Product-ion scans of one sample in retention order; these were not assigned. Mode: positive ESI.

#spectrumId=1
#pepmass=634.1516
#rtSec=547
634.1600 / 100
632.4167 / 74
248.1276 / 46
358.0743 / 44
293.1729 / 43
573.2460 / 29
477.3129 / 28
632.3150 / 24
359.0680 / 23
361.0251 / 22
$$$$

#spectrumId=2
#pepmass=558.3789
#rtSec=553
558.3721 / 100
500.3718 / 79
388.2437 / 62
448.2625 / 56
254.1411 / 54
446.2450 / 28
236.1274 / 28
305.1685 / 28
197.0837 / 27
191.1076 / 23
$$$$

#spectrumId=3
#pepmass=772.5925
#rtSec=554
300.2897 / 100
275.2358 / 63
574.5184 / 51
184.0749 / 49
292.2645 / 47
257.2278 / 33
280.2625 / 24
575.5217 / 23
274.2525 / 22
301.2911 / 19
$$$$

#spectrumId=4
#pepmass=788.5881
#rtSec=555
184.0731 / 100
300.2891 / 73
290.2490 / 68
257.2256 / 35
274.2539 / 34
464.3749 / 31
282.2771 / 29
273.2191 / 27
308.2586 / 25
574.5216 / 25
$$$$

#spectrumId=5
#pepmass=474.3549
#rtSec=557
474.3542 / 100
362.2270 / 48
363.2372 / 9
250.1042 / 6
360.2224 / 6
197.0867 / 4
203.1075 / 4
456.3855 / 4
205.0029 / 4
327.3143 / 4
$$$$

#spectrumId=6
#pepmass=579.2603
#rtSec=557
579.2617 / 100
503.2464 / 81
551.2684 / 50
535.2679 / 48
504.2463 / 28
576.5386 / 23
536.2744 / 23
238.1038 / 19
505.2155 / 19
421.2420 / 13
$$$$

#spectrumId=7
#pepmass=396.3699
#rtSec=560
199.1479 / 100
255.2113 / 74
396.3701 / 72
187.1477 / 69
213.1640 / 57
185.1309 / 46
173.1312 / 46
201.1580 / 27
256.2135 / 24
215.1817 / 21
$$$$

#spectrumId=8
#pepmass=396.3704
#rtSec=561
396.3683 / 100
213.1654 / 56
215.1828 / 54
241.1908 / 53
255.2103 / 43
187.1436 / 40
177.1651 / 40
215.0421 / 35
205.1969 / 31
175.1377 / 28
$$$$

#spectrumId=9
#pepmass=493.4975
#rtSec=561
363.2000 / 100
362.1949 / 94
361.1956 / 85
385.3104 / 67
417.2679 / 65
447.1965 / 65
375.3195 / 65
215.1411 / 63
315.0994 / 60
491.3980 / 55
$$$$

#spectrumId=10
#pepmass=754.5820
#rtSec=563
711.9648 / 100
184.0719 / 94
752.4633 / 51
713.9537 / 43
275.2360 / 40
519.3788 / 37
751.4741 / 32
445.1195 / 30
752.6246 / 30
257.2244 / 29
$$$$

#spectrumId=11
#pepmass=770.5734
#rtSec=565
184.0716 / 100
290.2448 / 21
420.3491 / 21
766.6465 / 16
572.5043 / 15
770.5818 / 13
184.1007 / 11
573.5176 / 11
767.6600 / 10
265.2503 / 10
$$$$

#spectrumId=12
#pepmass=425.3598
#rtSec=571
425.3612 / 100
411.3582 / 7
256.1203 / 6
393.3523 / 4
219.2199 / 4
287.1940 / 4
255.2157 / 3
220.1356 / 3
187.0488 / 3
197.1260 / 3
$$$$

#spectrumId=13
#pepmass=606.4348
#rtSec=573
322.1651 / 100
276.1602 / 40
304.1537 / 30
434.2915 / 30
323.1678 / 26
606.4285 / 23
604.5866 / 11
547.2699 / 10
277.1610 / 10
546.4119 / 10
$$$$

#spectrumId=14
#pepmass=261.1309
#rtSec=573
261.1302 / 100
175.0933 / 20
204.1147 / 12
$$$$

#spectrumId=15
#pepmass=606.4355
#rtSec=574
322.1636 / 100
276.1600 / 33
434.2872 / 32
323.1687 / 23
304.1534 / 23
435.2916 / 9
388.2778 / 7
606.4341 / 7
258.1485 / 6
305.1527 / 6
$$$$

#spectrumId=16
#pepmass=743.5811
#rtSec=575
601.5200 / 100
195.0038 / 49
405.3160 / 49
602.5278 / 43
241.0711 / 37
199.1498 / 37
213.1631 / 37
184.0716 / 33
407.3253 / 25
423.3222 / 23
$$$$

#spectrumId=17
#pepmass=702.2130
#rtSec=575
355.0704 / 100
299.0614 / 56
359.0278 / 52
285.0087 / 28
356.0706 / 27
223.0627 / 25
341.0167 / 19
225.0421 / 18
357.0677 / 18
360.0305 / 15
$$$$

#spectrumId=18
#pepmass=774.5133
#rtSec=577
774.5106 / 100
693.9906 / 32
334.1635 / 20
184.0726 / 18
714.4924 / 14
772.4855 / 13
575.4998 / 10
409.2399 / 9
715.4813 / 6
595.2505 / 5
$$$$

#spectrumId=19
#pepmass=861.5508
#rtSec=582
527.3019 / 100
415.1757 / 99
471.2360 / 91
528.3043 / 45
861.5487 / 28
472.2400 / 25
416.1774 / 23
619.2861 / 22
563.2253 / 18
731.4193 / 15
$$$$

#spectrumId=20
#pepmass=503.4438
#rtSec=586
503.4457 / 100
501.3457 / 11
393.2126 / 8
442.3137 / 6
501.4240 / 6
180.1817 / 5
464.4999 / 5
231.1096 / 5
206.1262 / 5
229.1969 / 5
$$$$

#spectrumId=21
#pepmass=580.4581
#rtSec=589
264.1237 / 100
236.1241 / 49
218.1172 / 49
578.5665 / 40
262.1083 / 35
190.1222 / 28
302.1050 / 18
578.4694 / 16
193.1400 / 16
363.1719 / 16
$$$$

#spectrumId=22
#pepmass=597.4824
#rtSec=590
264.1208 / 100
282.1317 / 26
192.1411 / 25
317.2100 / 15
190.1287 / 12
265.1239 / 12
236.1272 / 11
262.1079 / 10
594.5824 / 9
218.1194 / 9
$$$$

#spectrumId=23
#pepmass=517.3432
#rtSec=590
307.1094 / 100
363.1702 / 96
364.1751 / 25
251.0436 / 20
419.2297 / 11
515.3669 / 10
308.1185 / 10
514.5055 / 5
515.5339 / 5
515.4325 / 4
$$$$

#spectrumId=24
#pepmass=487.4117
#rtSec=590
487.4123 / 100
194.0944 / 4
205.1164 / 4
470.4724 / 4
209.0131 / 4
212.2185 / 4
382.2719 / 4
304.3188 / 4
205.0820 / 4
385.2362 / 4
$$$$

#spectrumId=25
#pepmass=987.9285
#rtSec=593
505.4597 / 100
506.4647 / 53
504.4469 / 25
503.4301 / 15
681.2568 / 12
531.4626 / 12
550.7487 / 12
404.2076 / 11
717.4598 / 10
223.1593 / 10
$$$$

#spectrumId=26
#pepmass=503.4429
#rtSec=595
503.4449 / 100
501.4306 / 3
390.2604 / 3
429.4396 / 2
501.5159 / 2
202.0968 / 1
191.1440 / 1
233.2296 / 1
271.1410 / 1
241.0334 / 1
$$$$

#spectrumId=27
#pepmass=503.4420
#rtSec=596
503.4440 / 100
390.2604 / 21
260.1327 / 5
372.2511 / 4
190.0235 / 4
501.4843 / 4
499.8812 / 3
501.4098 / 3
458.2736 / 3
487.3390 / 3
$$$$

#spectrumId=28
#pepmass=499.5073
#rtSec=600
237.2235 / 100
445.4675 / 56
428.4352 / 49
235.2425 / 46
325.2494 / 46
497.4881 / 46
196.1728 / 44
408.3136 / 41
253.1772 / 40
390.2633 / 40
$$$$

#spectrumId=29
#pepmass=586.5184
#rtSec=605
180.1027 / 100
181.1034 / 24
586.5134 / 16
584.5295 / 13
583.4950 / 10
183.1188 / 10
584.6022 / 10
525.4759 / 9
533.4542 / 9
350.3365 / 9
$$$$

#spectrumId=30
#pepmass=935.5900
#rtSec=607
639.2783 / 100
657.2974 / 55
640.2808 / 42
337.2731 / 37
935.6038 / 30
654.2637 / 27
566.2507 / 26
565.2454 / 25
658.3029 / 22
575.5085 / 21
$$$$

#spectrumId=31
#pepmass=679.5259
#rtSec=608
391.2599 / 100
465.3317 / 86
595.4691 / 48
335.1982 / 45
483.3387 / 30
521.3873 / 29
193.1221 / 27
392.2570 / 26
279.1375 / 23
336.1952 / 20
$$$$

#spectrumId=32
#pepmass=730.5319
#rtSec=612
730.5225 / 100
589.5225 / 35
257.1009 / 28
728.5004 / 25
239.0912 / 24
209.0882 / 8
590.5237 / 8
453.3377 / 8
728.5895 / 8
195.1004 / 7
$$$$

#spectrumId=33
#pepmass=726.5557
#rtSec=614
336.1426 / 100
290.1384 / 86
228.0876 / 76
244.1332 / 76
589.5216 / 63
554.3992 / 61
246.1529 / 56
666.5305 / 55
318.1348 / 51
340.2136 / 40
$$$$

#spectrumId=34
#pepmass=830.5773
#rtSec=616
830.5739 / 100
770.5587 / 14
828.5574 / 13
409.3437 / 11
335.1697 / 7
334.1607 / 7
827.7018 / 6
352.1765 / 6
768.5314 / 5
773.5071 / 4
$$$$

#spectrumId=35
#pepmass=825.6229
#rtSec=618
334.1635 / 100
352.1751 / 81
480.3402 / 50
481.3379 / 25
409.3496 / 22
295.1122 / 19
477.3099 / 18
306.1726 / 18
350.1607 / 16
498.3416 / 15
$$$$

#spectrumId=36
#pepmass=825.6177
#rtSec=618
352.1770 / 100
334.1654 / 96
306.1657 / 70
288.1594 / 28
409.3462 / 21
427.3572 / 20
353.1814 / 19
335.1668 / 18
350.1738 / 18
480.3412 / 17
$$$$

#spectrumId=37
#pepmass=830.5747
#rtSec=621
830.5740 / 100
770.5428 / 18
334.1660 / 17
828.5566 / 13
295.1176 / 11
352.1794 / 10
353.1747 / 10
771.5584 / 7
270.1491 / 7
828.7413 / 5
$$$$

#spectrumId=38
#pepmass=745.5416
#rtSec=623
745.5424 / 100
684.5153 / 24
685.5222 / 16
743.5264 / 16
308.1487 / 15
632.4104 / 13
742.5213 / 12
253.1081 / 11
271.1173 / 9
572.3983 / 9
$$$$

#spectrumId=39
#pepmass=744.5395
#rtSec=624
744.5370 / 100
684.5192 / 17
251.0906 / 11
308.1492 / 11
742.5208 / 10
309.1504 / 10
600.5072 / 10
685.5153 / 6
572.3940 / 6
632.4210 / 4
$$$$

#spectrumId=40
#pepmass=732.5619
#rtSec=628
345.1811 / 100
427.2683 / 72
497.3815 / 67
481.3893 / 62
482.3829 / 44
498.3884 / 28
363.1889 / 27
217.1454 / 24
589.5166 / 21
346.1872 / 20
$$$$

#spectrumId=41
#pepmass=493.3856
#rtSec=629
381.2626 / 100
493.3846 / 76
382.2594 / 28
269.1377 / 26
491.3817 / 11
490.4299 / 11
307.1120 / 9
445.4150 / 9
272.1453 / 8
285.2488 / 8
$$$$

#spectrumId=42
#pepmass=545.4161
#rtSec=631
191.1025 / 100
526.4930 / 14
265.0862 / 14
516.4087 / 13
192.1127 / 12
467.3165 / 11
518.5645 / 11
307.1045 / 10
478.4422 / 10
363.3201 / 10
$$$$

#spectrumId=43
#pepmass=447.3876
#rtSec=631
393.3515 / 100
253.1960 / 47
394.3510 / 32
215.1789 / 32
197.1366 / 25
173.1327 / 22
225.1609 / 17
225.0453 / 17
211.1474 / 16
247.2595 / 16
$$$$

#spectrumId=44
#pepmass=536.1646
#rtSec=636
299.0623 / 100
281.0521 / 28
282.2758 / 26
300.0589 / 18
416.0379 / 18
415.0403 / 17
344.9753 / 13
360.0235 / 12
283.0330 / 10
283.2830 / 10
$$$$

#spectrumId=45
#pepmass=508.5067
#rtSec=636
282.2787 / 100
254.2459 / 82
492.5113 / 17
255.2538 / 16
505.4435 / 16
253.2686 / 14
371.1974 / 13
506.4657 / 12
394.3550 / 11
299.3002 / 11
$$$$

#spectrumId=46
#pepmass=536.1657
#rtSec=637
299.0611 / 100
282.2759 / 32
359.0283 / 25
300.0599 / 24
281.0492 / 22
534.5027 / 19
344.9765 / 13
365.1660 / 10
342.0094 / 8
217.1681 / 8
$$$$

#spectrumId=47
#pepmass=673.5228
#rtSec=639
337.2329 / 100
177.0883 / 78
193.1185 / 75
497.3866 / 31
265.1781 / 30
671.5114 / 22
338.2283 / 14
425.3226 / 14
266.1797 / 10
561.4205 / 10
$$$$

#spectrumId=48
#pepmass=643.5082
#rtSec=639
337.2338 / 100
177.0877 / 74
193.1211 / 73
365.1929 / 66
497.3770 / 49
338.2405 / 33
641.5801 / 25
364.3558 / 22
366.2012 / 19
265.1757 / 18
$$$$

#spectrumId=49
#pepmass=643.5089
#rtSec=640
177.0874 / 100
337.2343 / 94
193.1201 / 88
365.1914 / 83
497.3803 / 77
366.1999 / 22
178.0897 / 14
641.5732 / 14
409.3086 / 12
338.2358 / 12
$$$$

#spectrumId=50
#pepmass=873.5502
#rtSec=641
595.2573 / 100
535.2299 / 68
873.5431 / 52
596.2532 / 48
536.2358 / 29
594.2446 / 26
532.3307 / 18
704.4744 / 14
292.2237 / 12
295.1171 / 11
$$$$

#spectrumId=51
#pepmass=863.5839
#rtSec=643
863.5824 / 100
311.1221 / 14
861.5692 / 12
861.6808 / 8
312.1176 / 8
231.1219 / 7
243.1084 / 7
275.0927 / 7
803.5661 / 7
860.6367 / 7
$$$$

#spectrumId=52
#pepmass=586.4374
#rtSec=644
474.3110 / 100
530.3737 / 29
475.3144 / 29
418.2533 / 25
531.3761 / 9
362.1903 / 7
476.3137 / 7
586.4420 / 7
419.2607 / 6
342.2175 / 3
$$$$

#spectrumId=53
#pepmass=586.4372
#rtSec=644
474.3121 / 100
475.3151 / 36
418.2485 / 34
530.3765 / 30
531.3804 / 12
419.2569 / 7
362.1856 / 6
476.3182 / 4
306.1231 / 3
532.3857 / 3
$$$$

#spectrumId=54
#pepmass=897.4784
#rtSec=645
563.2275 / 100
619.2927 / 78
675.3571 / 47
564.2308 / 40
676.3556 / 19
620.2928 / 17
415.1731 / 16
731.4073 / 11
711.2802 / 10
732.4194 / 9
$$$$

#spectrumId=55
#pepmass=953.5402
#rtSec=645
563.2261 / 100
619.2899 / 73
675.3517 / 51
731.4183 / 46
564.2325 / 33
676.3618 / 28
620.2932 / 23
732.4227 / 22
565.2345 / 11
406.1898 / 10
$$$$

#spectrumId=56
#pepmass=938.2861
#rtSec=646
355.0686 / 100
429.0888 / 49
359.0295 / 45
356.0718 / 41
371.1024 / 39
237.0796 / 37
299.0583 / 30
357.0629 / 20
373.0916 / 19
430.0847 / 18
$$$$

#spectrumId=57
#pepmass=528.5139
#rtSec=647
528.5154 / 100
526.4354 / 15
259.2422 / 10
436.4668 / 7
525.3776 / 7
526.5254 / 6
425.4532 / 6
447.1749 / 6
375.3661 / 6
267.2719 / 6
$$$$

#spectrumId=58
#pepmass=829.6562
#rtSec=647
411.3591 / 100
429.3731 / 86
412.3675 / 29
827.6921 / 12
430.3741 / 12
239.2292 / 12
383.2783 / 11
201.1602 / 7
589.3935 / 6
431.3737 / 6
$$$$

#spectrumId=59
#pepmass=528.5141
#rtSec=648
528.5133 / 100
526.5281 / 9
441.3972 / 7
193.1538 / 6
271.2772 / 5
476.4427 / 5
513.4409 / 5
424.4492 / 4
511.4929 / 4
219.2061 / 4
$$$$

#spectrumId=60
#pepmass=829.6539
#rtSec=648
411.3634 / 100
429.3711 / 82
412.3646 / 28
430.3745 / 22
827.7218 / 10
413.3649 / 9
827.6630 / 9
383.2937 / 9
239.2334 / 7
199.1497 / 7
$$$$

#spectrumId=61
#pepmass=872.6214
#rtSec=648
872.6205 / 100
870.6102 / 16
812.5984 / 12
870.7066 / 11
596.2579 / 7
363.1613 / 7
868.6499 / 6
596.3674 / 6
201.0229 / 5
815.6111 / 5
$$$$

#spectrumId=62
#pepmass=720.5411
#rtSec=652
720.5366 / 100
608.4191 / 69
609.4183 / 21
233.1506 / 11
278.1460 / 11
436.2639 / 11
496.2906 / 9
718.6238 / 9
610.4092 / 9
548.3647 / 8
$$$$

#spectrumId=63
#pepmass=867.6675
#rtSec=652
362.1601 / 100
380.1692 / 61
363.1607 / 18
436.2339 / 15
334.1639 / 15
364.1678 / 14
316.1578 / 12
381.1710 / 11
812.5995 / 8
865.6166 / 8
$$$$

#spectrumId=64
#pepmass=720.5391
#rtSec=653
720.5425 / 100
608.4163 / 58
496.2952 / 27
609.4191 / 22
452.2992 / 10
548.3870 / 9
278.1392 / 9
233.1736 / 7
436.2683 / 7
717.5381 / 7
$$$$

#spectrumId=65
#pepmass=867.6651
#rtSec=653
362.1591 / 100
380.1706 / 59
360.1450 / 46
334.1616 / 40
363.1645 / 33
436.2341 / 20
270.1483 / 15
290.1705 / 15
865.5934 / 14
336.1636 / 13
$$$$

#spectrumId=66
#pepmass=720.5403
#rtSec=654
720.5435 / 100
608.4164 / 51
496.2957 / 19
609.4095 / 17
610.4127 / 11
234.1439 / 9
247.2384 / 8
436.2712 / 8
497.3073 / 7
262.1479 / 6
$$$$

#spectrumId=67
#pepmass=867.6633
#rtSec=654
362.1589 / 100
380.1720 / 37
436.2365 / 28
360.1497 / 17
334.1618 / 16
298.1567 / 13
867.6597 / 13
301.1663 / 10
316.1508 / 10
318.1679 / 9
$$$$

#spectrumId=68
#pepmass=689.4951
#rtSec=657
689.4977 / 100
577.3682 / 28
579.3809 / 10
687.5764 / 7
485.4293 / 6
465.2448 / 5
686.5514 / 5
203.0701 / 5
240.0585 / 5
431.3879 / 5
$$$$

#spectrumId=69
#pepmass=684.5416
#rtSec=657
239.0532 / 100
221.0406 / 51
222.0474 / 22
240.0550 / 22
241.0732 / 14
257.0672 / 14
681.4612 / 13
280.2611 / 13
195.0610 / 12
179.0763 / 11
$$$$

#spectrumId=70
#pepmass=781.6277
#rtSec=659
336.1445 / 100
184.0725 / 65
318.1364 / 59
290.1379 / 52
246.1528 / 28
693.9989 / 25
316.1217 / 23
244.1331 / 22
392.2090 / 21
778.6188 / 20
$$$$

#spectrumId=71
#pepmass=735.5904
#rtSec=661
391.2572 / 100
521.3953 / 99
409.2693 / 57
280.1368 / 48
392.2625 / 40
651.5273 / 30
733.6089 / 28
233.1288 / 28
522.3967 / 27
251.1510 / 25
$$$$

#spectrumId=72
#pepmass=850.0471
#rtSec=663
808.0044 / 100
355.0659 / 17
359.0328 / 14
809.0269 / 10
847.6146 / 9
233.2270 / 8
371.0966 / 8
356.0609 / 7
437.2929 / 7
491.3645 / 6
$$$$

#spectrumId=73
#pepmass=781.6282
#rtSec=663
184.0739 / 100
336.1444 / 69
318.1300 / 65
778.6182 / 60
777.6125 / 52
693.9883 / 31
779.6223 / 30
597.4919 / 28
721.4691 / 26
337.1498 / 25
$$$$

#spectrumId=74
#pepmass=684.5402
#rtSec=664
239.0526 / 100
241.0748 / 43
221.0467 / 20
223.0534 / 19
195.0658 / 18
193.0440 / 15
295.1157 / 13
534.5649 / 12
179.0326 / 11
681.5788 / 11
$$$$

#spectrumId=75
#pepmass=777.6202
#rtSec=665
777.6192 / 100
693.9937 / 22
774.6212 / 12
775.6175 / 12
184.0682 / 11
336.1405 / 9
316.1220 / 8
721.4692 / 6
290.1459 / 6
659.5455 / 5
$$$$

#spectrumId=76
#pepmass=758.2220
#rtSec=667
299.0613 / 100
359.0287 / 62
415.0352 / 49
355.0692 / 38
239.0950 / 28
341.0180 / 23
300.0590 / 21
184.0735 / 21
429.0879 / 21
225.0419 / 20
$$$$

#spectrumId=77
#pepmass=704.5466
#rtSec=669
434.2900 / 100
304.1524 / 80
286.1454 / 69
462.2840 / 66
322.1649 / 62
592.4224 / 41
350.1565 / 36
305.1586 / 34
702.5942 / 34
190.1236 / 28
$$$$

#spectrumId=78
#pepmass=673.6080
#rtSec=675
671.6000 / 100
673.6160 / 68
518.2584 / 16
327.0038 / 14
592.5795 / 14
533.4907 / 14
556.2178 / 13
308.3176 / 13
670.4267 / 11
670.4945 / 11
$$$$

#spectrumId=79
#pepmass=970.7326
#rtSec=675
970.7274 / 100
967.6631 / 17
391.1610 / 12
968.7095 / 10
209.1692 / 9
967.7256 / 9
529.3029 / 9
420.2027 / 9
591.5361 / 8
247.2046 / 8
$$$$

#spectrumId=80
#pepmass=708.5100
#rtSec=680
551.3275 / 100
607.3927 / 87
552.3351 / 62
495.2697 / 44
608.3993 / 34
663.4592 / 17
496.2657 / 16
553.3284 / 13
609.3862 / 12
687.4385 / 10
$$$$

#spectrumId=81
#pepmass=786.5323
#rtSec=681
607.3909 / 100
551.3260 / 77
608.3884 / 53
495.2639 / 49
552.3334 / 24
663.4551 / 24
496.2627 / 16
664.4708 / 10
184.0697 / 10
553.3233 / 7
$$$$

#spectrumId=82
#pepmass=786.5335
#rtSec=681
551.3292 / 100
607.3839 / 92
495.2615 / 64
552.3248 / 35
663.4604 / 23
608.3907 / 22
664.4521 / 17
373.0428 / 12
663.3815 / 9
609.4082 / 8
$$$$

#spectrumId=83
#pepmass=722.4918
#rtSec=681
551.3291 / 100
607.3893 / 86
495.2677 / 71
685.4367 / 55
608.3915 / 29
663.4542 / 27
552.3309 / 25
496.2656 / 16
439.2071 / 15
664.4587 / 12
$$$$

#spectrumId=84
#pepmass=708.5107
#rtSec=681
551.3292 / 100
607.3845 / 54
495.2639 / 51
663.4542 / 41
552.3328 / 27
608.3922 / 24
496.2623 / 14
664.4567 / 12
687.4421 / 11
197.1327 / 8
$$$$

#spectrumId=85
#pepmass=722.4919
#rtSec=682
551.3277 / 100
607.3915 / 78
495.2652 / 59
552.3336 / 56
663.4551 / 34
608.3949 / 34
496.2684 / 30
685.4329 / 29
664.4533 / 16
553.3386 / 8
$$$$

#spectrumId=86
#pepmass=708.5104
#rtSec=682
551.3295 / 100
607.3880 / 97
608.3937 / 69
495.2669 / 67
663.4586 / 43
552.3295 / 39
664.4517 / 16
609.3940 / 11
665.4605 / 10
496.2556 / 10
$$$$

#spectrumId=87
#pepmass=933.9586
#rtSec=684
449.4708 / 100
450.4713 / 45
583.2450 / 12
431.4616 / 11
931.5988 / 10
432.4613 / 8
451.4730 / 7
263.2694 / 6
337.3444 / 5
239.2367 / 4
$$$$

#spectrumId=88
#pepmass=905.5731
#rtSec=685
905.5732 / 100
626.2726 / 19
903.5687 / 19
625.2750 / 17
903.7089 / 16
885.5496 / 12
623.3159 / 10
902.5455 / 9
581.2748 / 9
582.2758 / 9
$$$$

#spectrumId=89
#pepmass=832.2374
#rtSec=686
355.0687 / 100
299.0612 / 45
356.0746 / 38
281.0531 / 26
239.1111 / 26
359.0337 / 23
416.0404 / 17
429.0838 / 17
223.0594 / 15
357.0655 / 15
$$$$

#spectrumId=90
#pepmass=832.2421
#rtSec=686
355.0706 / 100
299.0602 / 67
415.0407 / 36
239.0978 / 35
357.0665 / 31
356.0699 / 29
359.0303 / 29
221.0834 / 18
281.0504 / 17
341.0139 / 16
$$$$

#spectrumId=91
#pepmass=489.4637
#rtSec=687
489.4616 / 100
487.4424 / 27
426.8060 / 22
486.5117 / 13
379.7736 / 13
473.4763 / 12
487.4772 / 10
447.2639 / 9
485.8135 / 7
$$$$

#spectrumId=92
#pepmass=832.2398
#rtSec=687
355.0710 / 100
299.0611 / 54
356.0694 / 44
239.0956 / 35
415.0366 / 30
357.0675 / 20
281.0524 / 18
341.0195 / 17
225.0415 / 17
359.0267 / 15
$$$$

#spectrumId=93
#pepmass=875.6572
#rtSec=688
875.6537 / 100
873.6372 / 24
595.2974 / 9
597.2896 / 9
871.6990 / 7
178.1621 / 6
815.6797 / 6
351.1516 / 6
773.6553 / 6
491.3994 / 6
$$$$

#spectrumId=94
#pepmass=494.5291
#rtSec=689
494.5318 / 100
424.4487 / 14
309.0934 / 8
491.2997 / 7
492.4546 / 5
432.3658 / 5
311.2851 / 5
425.4556 / 4
230.0908 / 4
383.4066 / 4
$$$$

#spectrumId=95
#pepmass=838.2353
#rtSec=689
357.0689 / 100
355.0690 / 88
356.0687 / 74
300.0641 / 56
299.0600 / 54
358.0666 / 54
239.0953 / 51
240.0935 / 41
301.0589 / 40
225.0450 / 28
$$$$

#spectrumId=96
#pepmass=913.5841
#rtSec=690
635.2804 / 100
913.5764 / 80
575.2756 / 50
637.2547 / 38
638.2776 / 24
557.2126 / 23
576.2803 / 21
909.6695 / 20
409.1839 / 19
911.7195 / 19
$$$$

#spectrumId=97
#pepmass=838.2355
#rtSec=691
357.0685 / 100
356.0704 / 75
355.0714 / 70
299.0616 / 67
358.0673 / 44
417.0361 / 43
300.0627 / 42
239.0973 / 42
301.0614 / 33
221.0840 / 28
$$$$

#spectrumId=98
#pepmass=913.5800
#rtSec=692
913.5822 / 100
635.2852 / 55
575.2670 / 31
557.2129 / 22
633.2448 / 20
634.2874 / 19
909.5424 / 18
576.2822 / 17
311.1142 / 16
558.2230 / 16
$$$$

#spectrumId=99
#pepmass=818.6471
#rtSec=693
818.6479 / 100
662.5381 / 18
706.5218 / 12
707.5343 / 11
816.6128 / 9
788.6463 / 9
319.2629 / 9
677.4741 / 9
222.0124 / 8
786.0378 / 8
$$$$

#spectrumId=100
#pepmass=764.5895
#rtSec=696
706.6357 / 100
762.5942 / 49
707.6355 / 43
708.6406 / 20
764.5912 / 19
650.4547 / 11
526.4005 / 11
606.4733 / 11
694.5938 / 9
234.1418 / 9
$$$$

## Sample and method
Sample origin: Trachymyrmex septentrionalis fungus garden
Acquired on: maXis
Study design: Fungus garden samples from the ant Trachymyrmex septentrionalis were collected at several sites and extracted for untargeted LC-MS/MS. The data serve as a test set for the Network Annotation Propagation tool, with no experimental comparison.
Material: fungus garden
Method: C18 reversed phase, ESI, maXis Q-TOF
Extract: dichloromethane/methanol
Dataset: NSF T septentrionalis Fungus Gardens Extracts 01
